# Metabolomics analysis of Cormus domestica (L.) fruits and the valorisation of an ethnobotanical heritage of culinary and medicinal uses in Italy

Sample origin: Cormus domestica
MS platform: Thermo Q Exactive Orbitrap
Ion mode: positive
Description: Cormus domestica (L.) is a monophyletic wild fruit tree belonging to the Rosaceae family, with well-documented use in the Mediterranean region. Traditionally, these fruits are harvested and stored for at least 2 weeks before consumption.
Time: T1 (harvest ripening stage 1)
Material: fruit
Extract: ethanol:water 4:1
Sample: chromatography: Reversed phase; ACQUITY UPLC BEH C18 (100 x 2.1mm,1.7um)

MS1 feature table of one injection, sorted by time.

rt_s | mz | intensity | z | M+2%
379 | 372.2139 | 6.0e6 | 2 | -
379 | 77.9427 | 5.2e6 | - | -
379 | 368.2190 | 5.0e6 | 2 | -
379 | 75.5003 | 4.8e6 | - | -
379 | 373.2136 | 4.6e6 | 2 | -
379 | 698.4847 | 3.3e6 | 2 | -
379 | 370.7163 | 2.5e6 | - | -
379 | 85.0636 | 2.4e6 | - | -
379 | 366.7140 | 1.9e6 | - | -
379 | 75.6117 | 1.9e6 | - | -
379 | 769.4804 | 1.3e6 | 1 | -
379 | 763.4633 | 1.1e6 | 1 | -
380 | 717.4666 | 3.2e6 | 1 | 14
380 | 75.4987 | 2.7e6 | - | -
380 | 697.5411 | 2.2e6 | - | -
380 | 331.2549 | 1.8e6 | 2 | -
380 | 375.2411 | 1.2e6 | 2 | -
380 | 213.1119 | 4.1e6 | 1 | -
380 | 114.0912 | 2.4e6 | - | -
380 | 235.0938 | 4.7e6 | 1 | -
380 | 159.1166 | 3.5e6 | 1 | -
380 | 217.1196 | 1.7e6 | - | -
380 | 382.7284 | 1.3e6 | 2 | -
380 | 195.1020 | 1.3e6 | - | -
381 | 177.1272 | 2.9e6 | - | -
381 | 167.1038 | 2.9e6 | 1 | -
381 | 230.1385 | 2.3e6 | - | -
381 | 393.7285 | 9.1e5 | - | -
381 | 396.2348 | 1.7e6 | - | -
381 | 425.7521 | 1.4e6 | 2 | -
382 | 145.0494 | 6.1e6 | - | -
382 | 115.0388 | 1.1e6 | - | -
382 | 428.2300 | 1.0e6 | 2 | -
382 | 325.2271 | 4.2e6 | 1 | -
382 | 332.2582 | 1.7e6 | 1 | -
382 | 127.1116 | 9.9e5 | - | -
382 | 141.9584 | 2.1e6 | - | -
383 | 311.1462 | 3.9e6 | 1 | -
383 | 195.0986 | 1.2e6 | - | -
383 | 417.1728 | 1.1e6 | 1 | -
